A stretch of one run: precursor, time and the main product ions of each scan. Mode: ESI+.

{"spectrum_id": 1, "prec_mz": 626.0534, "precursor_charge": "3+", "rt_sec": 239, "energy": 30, "mz": [184.0736, 202.1065, 216.1231, 222.6651, 257.5651, 284.6838, 285.1855, 347.0063, 360.1661, 370.8235, 463.7665, 501.9643, 626.0537], "I": [10000, 4627, 3177, 1987, 2360, 2366, 3730, 2019, 2947, 2287, 2121, 2454, 6656]}

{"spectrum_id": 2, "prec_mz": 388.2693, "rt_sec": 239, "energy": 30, "mz": [88.1115, 98.9823, 102.1280, 374.1659], "I": [10000, 1877, 2323, 2203]}

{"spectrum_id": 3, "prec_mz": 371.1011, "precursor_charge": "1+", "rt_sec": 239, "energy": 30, "mz": [65.9578, 73.0466, 88.1120, 91.0574, 123.1160, 126.0651, 285.0099, 355.0680], "I": [4731, 6885, 6201, 4365, 4272, 4426, 10000, 6299]}

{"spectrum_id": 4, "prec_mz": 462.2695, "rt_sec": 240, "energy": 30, "mz": [88.1122, 101.0592, 116.8840, 349.6985], "I": [10000, 3911, 4043, 3540]}

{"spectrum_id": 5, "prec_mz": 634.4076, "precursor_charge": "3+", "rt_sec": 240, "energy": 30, "mz": [184.0731, 184.1697, 202.1071, 284.1859, 334.7268, 375.7678, 385.2694, 476.3158, 476.8190, 485.2873, 493.3807, 534.0267, 567.3629, 859.5539, 860.0512, 860.5494, 868.5546, 1151.7457], "I": [10000, 530, 999, 560, 979, 702, 586, 929, 613, 594, 781, 487, 426, 908, 1262, 407, 1046, 381]}

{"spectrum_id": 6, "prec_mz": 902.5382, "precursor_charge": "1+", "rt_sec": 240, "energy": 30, "mz": [184.0731], "I": [10000]}

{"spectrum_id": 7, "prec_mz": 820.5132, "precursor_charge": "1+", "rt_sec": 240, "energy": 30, "mz": [86.0963, 184.0732, 185.0775], "I": [490, 10000, 350]}

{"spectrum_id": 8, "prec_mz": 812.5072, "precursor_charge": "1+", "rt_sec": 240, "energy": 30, "mz": [86.0965, 184.0730, 185.0769], "I": [345, 10000, 304]}

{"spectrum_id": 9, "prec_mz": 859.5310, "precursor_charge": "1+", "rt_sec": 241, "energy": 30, "mz": [184.0730, 185.0767, 677.4602], "I": [10000, 398, 347]}

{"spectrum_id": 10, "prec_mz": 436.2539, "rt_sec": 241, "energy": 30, "mz": [155.1178, 172.1442, 216.6197, 282.5089], "I": [10000, 6226, 849, 826]}

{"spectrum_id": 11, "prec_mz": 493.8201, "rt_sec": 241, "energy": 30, "mz": [59.0601, 60.0805, 81.0698, 97.0648, 123.1169, 202.1089, 255.1272, 353.3047, 436.3929], "I": [4109, 2644, 3435, 3240, 8218, 4209, 2749, 10000, 3579]}

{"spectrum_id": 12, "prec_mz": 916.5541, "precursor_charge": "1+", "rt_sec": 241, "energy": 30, "mz": [184.0732], "I": [10000]}

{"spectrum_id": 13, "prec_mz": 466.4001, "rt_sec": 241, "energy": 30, "mz": [59.0602, 66.0467, 97.0648, 126.1065, 150.8467, 234.8715, 337.1562, 360.3453, 365.3513, 466.4018], "I": [3989, 4055, 5400, 3918, 3608, 3948, 3857, 4146, 10000, 8569]}

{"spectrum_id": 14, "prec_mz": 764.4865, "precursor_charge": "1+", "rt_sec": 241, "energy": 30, "mz": [184.0732, 185.0760], "I": [10000, 341]}

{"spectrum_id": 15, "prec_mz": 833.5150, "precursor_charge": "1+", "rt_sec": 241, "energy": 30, "mz": [184.0732, 185.0764], "I": [10000, 849]}

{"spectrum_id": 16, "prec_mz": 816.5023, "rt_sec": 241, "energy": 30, "mz": [86.0964, 184.0732, 185.0772], "I": [317, 10000, 490]}

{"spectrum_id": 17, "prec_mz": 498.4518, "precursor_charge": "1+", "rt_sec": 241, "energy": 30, "mz": [88.1119, 102.1274, 109.1014, 147.9980], "I": [10000, 7861, 7905, 5967]}

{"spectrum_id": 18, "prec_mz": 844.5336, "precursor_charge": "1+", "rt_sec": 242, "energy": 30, "mz": [184.0731, 185.0772], "I": [10000, 347]}

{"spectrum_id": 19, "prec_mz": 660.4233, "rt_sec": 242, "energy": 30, "mz": [115.0749, 184.0730, 226.0784, 519.4048, 524.2458, 625.7994], "I": [671, 10000, 348, 795, 342, 370]}

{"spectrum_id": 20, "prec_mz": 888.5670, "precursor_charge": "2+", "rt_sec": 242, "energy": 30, "mz": [184.0731, 185.0771, 888.5721], "I": [10000, 695, 1738]}

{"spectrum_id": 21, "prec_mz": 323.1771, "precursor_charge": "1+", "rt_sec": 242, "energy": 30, "mz": [83.9449, 108.9851, 139.0484, 159.0568, 162.0813, 200.1046, 229.8489, 253.0989], "I": [6289, 5288, 4893, 9092, 5195, 4875, 5283, 10000]}

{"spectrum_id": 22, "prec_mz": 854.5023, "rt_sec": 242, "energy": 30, "mz": [184.0731, 185.0766], "I": [10000, 512]}

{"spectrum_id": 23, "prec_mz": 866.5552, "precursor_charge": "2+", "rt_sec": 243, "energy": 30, "mz": [166.1585, 184.0732, 202.1075, 216.1228, 285.1812, 298.2010, 385.2692, 485.2858, 499.3001, 617.9062, 658.9400, 759.4959, 759.9991, 866.5562, 1151.7284, 1434.9194, 1548.9392, 1549.9368], "I": [956, 3655, 1678, 3916, 1090, 881, 1151, 828, 935, 806, 738, 1127, 1214, 10000, 721, 922, 952, 818]}

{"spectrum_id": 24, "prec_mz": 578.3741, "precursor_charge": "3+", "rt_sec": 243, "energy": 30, "mz": [202.1081, 216.1222, 284.1866, 285.1845, 334.7272, 335.2305, 391.7441, 485.2883, 506.6686, 507.0007, 533.3354, 578.3729, 585.3740, 699.4020, 718.4617, 774.9764, 775.4813, 982.5862], "I": [4441, 5775, 2275, 2106, 3832, 1322, 2430, 2268, 1762, 1523, 1415, 10000, 1856, 1553, 1774, 2413, 1657, 1433]}

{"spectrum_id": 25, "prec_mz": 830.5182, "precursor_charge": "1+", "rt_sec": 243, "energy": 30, "mz": [184.0731], "I": [10000]}

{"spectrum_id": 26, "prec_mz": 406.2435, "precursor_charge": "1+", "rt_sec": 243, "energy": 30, "mz": [101.0596, 175.9162, 219.2653, 304.9498], "I": [8110, 10000, 8892, 8599]}

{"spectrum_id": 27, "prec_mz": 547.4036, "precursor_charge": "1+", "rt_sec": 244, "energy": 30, "mz": [59.0603, 88.1120, 110.0602, 123.1164, 144.1017, 427.2108, 488.2778], "I": [10000, 8159, 8701, 9497, 7754, 7271, 6934]}

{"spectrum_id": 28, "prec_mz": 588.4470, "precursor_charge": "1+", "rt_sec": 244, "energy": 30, "mz": [67.7374, 88.1119, 123.0802, 133.0427, 161.5396], "I": [475, 10000, 438, 506, 481]}

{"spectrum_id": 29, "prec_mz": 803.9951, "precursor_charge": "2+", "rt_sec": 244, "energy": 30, "mz": [184.0731, 185.0764, 216.1212, 803.9968], "I": [10000, 817, 359, 475]}

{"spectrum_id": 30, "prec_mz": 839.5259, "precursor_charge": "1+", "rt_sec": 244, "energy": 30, "mz": [184.0732, 185.0768], "I": [10000, 301]}

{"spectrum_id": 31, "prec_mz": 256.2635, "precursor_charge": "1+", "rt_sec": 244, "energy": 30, "mz": [53.3720, 55.7364, 72.7446, 84.3446, 109.6696, 111.0430, 117.2937, 193.1236, 214.5985, 214.7304, 256.2631], "I": [926, 1029, 1185, 1149, 985, 1094, 1042, 1259, 974, 1041, 10000]}

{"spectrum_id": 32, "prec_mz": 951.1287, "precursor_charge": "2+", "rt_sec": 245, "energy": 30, "mz": [166.1589, 184.1693, 202.1068, 285.1809, 385.2705, 467.3519, 617.9070, 658.9467, 759.4948, 759.9953, 800.5325, 801.0339, 951.1282, 1151.7238, 1434.9065, 1435.8993, 1718.0955, 1719.0836], "I": [934, 2433, 859, 645, 1418, 624, 632, 881, 882, 1004, 1441, 1183, 10000, 634, 1034, 584, 979, 939]}

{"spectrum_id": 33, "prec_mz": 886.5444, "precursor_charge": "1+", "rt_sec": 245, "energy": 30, "mz": [184.0731, 185.0767], "I": [10000, 424]}

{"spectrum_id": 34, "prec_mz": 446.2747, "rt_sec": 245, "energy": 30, "mz": [65.5155, 88.1120, 93.6858, 144.2230, 194.5024, 401.3096], "I": [4626, 10000, 4753, 4741, 4636, 5542]}

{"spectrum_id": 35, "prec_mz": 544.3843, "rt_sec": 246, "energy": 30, "mz": [88.1121, 99.4734, 115.0757, 125.5911, 129.2005, 236.7280, 387.6059], "I": [10000, 5894, 6758, 5830, 6401, 7681, 6021]}

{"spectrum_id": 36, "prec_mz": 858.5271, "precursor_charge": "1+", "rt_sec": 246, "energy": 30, "mz": [184.0733], "I": [10000]}

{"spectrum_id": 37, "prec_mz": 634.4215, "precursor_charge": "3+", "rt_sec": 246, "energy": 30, "mz": [184.0731, 184.1692, 202.1071, 284.1850, 285.1825, 334.7278, 335.2292, 375.7667, 476.3170, 476.8190, 485.2873, 534.0220, 585.3707, 634.4189, 859.5435, 860.0459, 868.5499, 869.5591], "I": [10000, 1466, 1791, 917, 841, 1788, 1028, 1697, 3088, 1682, 1111, 916, 861, 8828, 971, 1376, 1929, 833]}

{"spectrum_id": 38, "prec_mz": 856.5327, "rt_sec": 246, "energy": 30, "mz": [184.0731], "I": [10000]}

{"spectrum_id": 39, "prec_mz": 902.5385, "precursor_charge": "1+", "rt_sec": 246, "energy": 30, "mz": [166.1586, 184.0731, 216.1232, 864.5555, 865.5675, 866.5665], "I": [819, 10000, 399, 1110, 338, 483]}

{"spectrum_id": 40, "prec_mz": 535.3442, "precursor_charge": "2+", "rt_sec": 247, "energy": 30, "mz": [120.0573, 123.1170, 166.1591, 184.1692, 202.1080, 284.1860, 284.6855, 335.2311, 485.2862, 517.3564, 517.4477, 517.8576, 518.3620, 567.3639, 585.3725, 768.4624, 868.5475, 869.5559], "I": [4211, 1464, 1823, 1271, 1173, 1273, 836, 707, 712, 10000, 897, 6543, 887, 830, 1166, 762, 3386, 1801]}

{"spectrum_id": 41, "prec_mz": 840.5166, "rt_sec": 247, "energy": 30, "mz": [184.0732], "I": [10000]}

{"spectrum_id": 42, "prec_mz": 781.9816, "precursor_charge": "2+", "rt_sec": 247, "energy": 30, "mz": [166.1576, 184.0732, 202.1070, 216.1229, 285.1827, 298.2013, 391.7442, 485.2884, 499.3004, 533.3351, 533.8326, 574.3759, 574.8763, 674.9240, 699.4082, 781.9813, 982.5818, 1265.7657], "I": [1345, 9448, 2369, 10000, 1747, 2820, 1924, 1663, 1349, 1561, 1580, 1425, 1193, 2491, 1228, 7749, 1473, 2040]}

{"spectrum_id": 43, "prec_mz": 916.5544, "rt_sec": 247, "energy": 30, "mz": [102.0915, 123.1171, 184.0731, 202.1075, 216.1223, 916.5671], "I": [378, 385, 10000, 363, 306, 472]}

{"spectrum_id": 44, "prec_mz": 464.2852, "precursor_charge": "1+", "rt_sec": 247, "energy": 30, "mz": [114.9595, 119.0431, 206.9065, 459.1947], "I": [9683, 9829, 8931, 10000]}

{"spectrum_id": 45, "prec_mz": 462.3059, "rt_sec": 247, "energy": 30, "mz": [64.9225, 88.1122, 99.0438, 102.1279, 159.1302], "I": [5142, 10000, 7622, 6895, 4780]}

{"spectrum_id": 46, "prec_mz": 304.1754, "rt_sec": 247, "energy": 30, "mz": [51.6889, 59.6339, 74.7484, 169.0874, 176.7390], "I": [7031, 7510, 7246, 10000, 6304]}

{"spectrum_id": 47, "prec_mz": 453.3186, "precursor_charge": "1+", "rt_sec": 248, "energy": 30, "mz": [61.9880, 85.9002, 89.0595, 107.9118, 119.0969, 133.0859, 184.0722, 239.1463, 453.3183], "I": [152, 148, 534, 167, 158, 367, 210, 210, 10000]}

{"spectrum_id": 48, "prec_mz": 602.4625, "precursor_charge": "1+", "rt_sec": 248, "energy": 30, "mz": [88.1123, 102.1271, 377.4318, 460.9268, 507.7130, 541.2267], "I": [2693, 10000, 2186, 1995, 2169, 2710]}

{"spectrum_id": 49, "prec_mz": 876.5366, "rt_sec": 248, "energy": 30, "mz": [184.0730, 185.0769, 693.4651, 817.4566], "I": [10000, 508, 901, 412]}

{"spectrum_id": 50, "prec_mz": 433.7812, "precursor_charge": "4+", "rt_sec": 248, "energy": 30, "mz": [202.1074, 209.4689, 285.1841, 318.2165, 433.7829, 901.0165, 1307.7737], "I": [10000, 4398, 4667, 4608, 4863, 4859, 5269]}

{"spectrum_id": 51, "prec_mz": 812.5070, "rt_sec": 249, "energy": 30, "mz": [86.0963, 184.0731], "I": [422, 10000]}

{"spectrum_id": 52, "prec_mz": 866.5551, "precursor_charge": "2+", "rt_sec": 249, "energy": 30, "mz": [166.1587, 184.0731, 184.1693, 202.1072, 216.1227, 285.1808, 298.2010, 385.2695, 485.2854, 499.3008, 617.9052, 658.9448, 715.9604, 759.4953, 759.9949, 866.5554, 1151.7286, 1434.9119], "I": [1329, 3618, 2271, 1403, 3862, 1094, 1187, 948, 767, 778, 1006, 852, 966, 1199, 939, 10000, 826, 909]}

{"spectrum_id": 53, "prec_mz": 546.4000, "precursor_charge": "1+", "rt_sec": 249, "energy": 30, "mz": [88.1120, 91.3791, 100.1687, 117.1671, 232.4943], "I": [10000, 6133, 5825, 5532, 6719]}

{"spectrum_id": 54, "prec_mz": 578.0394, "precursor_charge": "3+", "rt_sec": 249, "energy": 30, "mz": [202.1078, 216.1227, 284.1851, 284.6839, 285.1811, 325.7223, 334.7277, 335.2294, 375.7661, 391.7420, 426.2738, 476.3176, 485.2822, 506.6652, 506.9995, 578.0396, 585.3777, 868.5588], "I": [3945, 5381, 1742, 2383, 2063, 2079, 3408, 1927, 1716, 2247, 1456, 1550, 2054, 2979, 3074, 10000, 1829, 1532]}

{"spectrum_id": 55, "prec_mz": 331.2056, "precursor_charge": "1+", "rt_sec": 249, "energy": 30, "mz": [59.0602, 88.1117, 91.9206, 119.0858, 131.8685, 314.2953, 331.2065], "I": [2551, 2095, 2480, 1963, 2469, 1814, 10000]}

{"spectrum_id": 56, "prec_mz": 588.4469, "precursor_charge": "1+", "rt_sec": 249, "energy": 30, "mz": [88.1119, 249.9380, 455.8344], "I": [10000, 2029, 2169]}

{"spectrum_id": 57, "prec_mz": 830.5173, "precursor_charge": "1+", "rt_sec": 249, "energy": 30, "mz": [184.0732], "I": [10000]}

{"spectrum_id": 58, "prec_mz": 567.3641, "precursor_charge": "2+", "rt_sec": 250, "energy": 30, "mz": [123.1166, 166.1583, 179.6508, 202.1077, 284.1856, 284.6840, 285.1821, 325.7227, 369.1119, 384.7361, 385.2386, 425.7759, 426.2728, 485.2866, 526.3253, 526.8232, 567.3643, 768.4644], "I": [1926, 615, 463, 3665, 786, 1285, 675, 1410, 439, 958, 441, 984, 2175, 787, 6357, 3352, 10000, 1009]}

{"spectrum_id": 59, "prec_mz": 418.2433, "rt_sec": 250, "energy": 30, "mz": [59.0603, 88.1121, 102.1270, 109.1016, 175.0561], "I": [5884, 10000, 4180, 3669, 3462]}

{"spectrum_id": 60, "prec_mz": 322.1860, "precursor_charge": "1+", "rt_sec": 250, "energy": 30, "mz": [61.5189, 66.9538, 78.9703, 87.1877, 106.7366, 108.3112, 111.0803, 172.4579], "I": [8188, 8096, 8071, 7603, 8276, 10000, 8413, 7886]}

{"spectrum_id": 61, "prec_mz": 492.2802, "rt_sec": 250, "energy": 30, "mz": [56.9745, 59.0602, 88.1122, 93.0702, 99.0440, 114.0882, 147.8337, 172.8875, 312.9076], "I": [5522, 6089, 10000, 5312, 7202, 5728, 6382, 6045, 5625]}

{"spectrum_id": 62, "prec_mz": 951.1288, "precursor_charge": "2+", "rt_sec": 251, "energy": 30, "mz": [166.1591, 184.1693, 202.1069, 285.1806, 302.1962, 385.2699, 618.4089, 658.9448, 759.4963, 759.9954, 800.5345, 801.0339, 951.1279, 952.6334, 1434.9099, 1435.9186, 1718.1108, 1719.0903], "I": [1395, 5667, 1164, 1205, 977, 1970, 831, 1077, 1107, 1340, 2240, 2002, 10000, 1063, 1102, 1258, 1014, 1168]}

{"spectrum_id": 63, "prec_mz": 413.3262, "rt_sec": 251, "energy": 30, "mz": [55.9410, 59.0602, 114.1332, 218.0794, 413.3220], "I": [1587, 3196, 1709, 1724, 10000]}

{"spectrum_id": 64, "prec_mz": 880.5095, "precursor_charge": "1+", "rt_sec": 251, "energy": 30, "mz": [146.9817, 184.0731, 185.0772, 529.3299, 651.4019, 652.3988, 679.4324, 697.4472, 775.3981, 821.4491, 834.4687], "I": [1650, 10000, 624, 498, 7021, 511, 1084, 3594, 3174, 829, 1364]}

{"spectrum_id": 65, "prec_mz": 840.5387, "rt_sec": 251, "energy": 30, "mz": [184.0732], "I": [10000]}

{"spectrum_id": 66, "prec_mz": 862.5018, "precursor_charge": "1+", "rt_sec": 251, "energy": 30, "mz": [184.0731, 185.0766, 679.4340, 680.4396, 803.4322], "I": [10000, 456, 4548, 336, 638]}

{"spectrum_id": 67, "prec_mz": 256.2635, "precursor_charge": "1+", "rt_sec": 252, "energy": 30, "mz": [54.9752, 56.2187, 68.2055, 88.3484, 97.0646, 256.2630], "I": [750, 908, 935, 777, 1039, 10000]}

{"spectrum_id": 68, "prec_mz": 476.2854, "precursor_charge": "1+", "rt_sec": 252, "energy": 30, "mz": [59.0604, 67.0541, 88.1118, 99.0443, 123.0798, 123.1169, 123.8871, 202.1075, 242.8998, 284.6853, 393.1713, 454.9998], "I": [6709, 4536, 4905, 5371, 4580, 8940, 4756, 10000, 4570, 5327, 4365, 4934]}

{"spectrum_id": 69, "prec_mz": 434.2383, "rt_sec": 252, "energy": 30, "mz": [51.0691, 59.0604, 63.8998, 88.1119, 123.1173, 143.0934, 202.1069, 284.1814], "I": [3679, 5425, 3730, 9614, 10000, 7007, 6621, 3345]}

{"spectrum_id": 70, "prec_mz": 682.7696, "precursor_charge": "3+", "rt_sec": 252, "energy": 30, "mz": [184.0734, 246.1331, 255.1826, 307.8334, 429.4963, 531.0100, 582.3745, 614.6428, 652.9646, 682.7663, 1191.3439], "I": [10000, 6095, 5246, 4433, 4602, 4466, 5523, 4395, 4238, 7797, 4911]}

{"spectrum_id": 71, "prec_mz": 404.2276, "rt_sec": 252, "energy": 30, "mz": [51.8944, 59.0602, 88.1121, 245.7424, 335.9753], "I": [3503, 3967, 10000, 3440, 3945]}

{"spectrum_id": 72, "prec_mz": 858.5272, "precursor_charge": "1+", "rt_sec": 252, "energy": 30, "mz": [184.0733], "I": [10000]}

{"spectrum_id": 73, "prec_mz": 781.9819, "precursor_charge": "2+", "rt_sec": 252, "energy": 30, "mz": [166.1588, 184.0729, 202.1069, 216.1228, 285.1824, 298.2008, 391.7436, 485.2852, 499.3013, 533.3332, 533.8331, 574.3701, 674.9242, 675.4178, 781.9819, 982.5865, 1265.7645, 1266.7589], "I": [1243, 4219, 2274, 10000, 1721, 2462, 2134, 1307, 1411, 2413, 1109, 1329, 1998, 1395, 8101, 1479, 2263, 1282]}

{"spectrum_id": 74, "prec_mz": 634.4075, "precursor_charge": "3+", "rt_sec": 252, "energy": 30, "mz": [184.0732, 184.1692, 202.1071, 285.1821, 325.7218, 334.7271, 375.7666, 376.2688, 426.2725, 476.3168, 476.8194, 485.2842, 534.0272, 534.3615, 601.0579, 601.3911, 868.5518, 869.5511], "I": [10000, 5263, 3617, 2334, 2627, 2607, 5273, 2092, 2753, 8885, 4900, 2106, 3425, 3067, 2566, 3398, 5536, 2702]}

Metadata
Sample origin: Caenorhabditis elegans
MS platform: Thermo Orbitrap ID-X Tribrid
Method: positive mode lipidomics, C18
Time: day 1 adult
Genotype: wild type
Medium: NGM plates with OP50, 51 mM NaCl
Material: whole worms (day 1 adults)
Sample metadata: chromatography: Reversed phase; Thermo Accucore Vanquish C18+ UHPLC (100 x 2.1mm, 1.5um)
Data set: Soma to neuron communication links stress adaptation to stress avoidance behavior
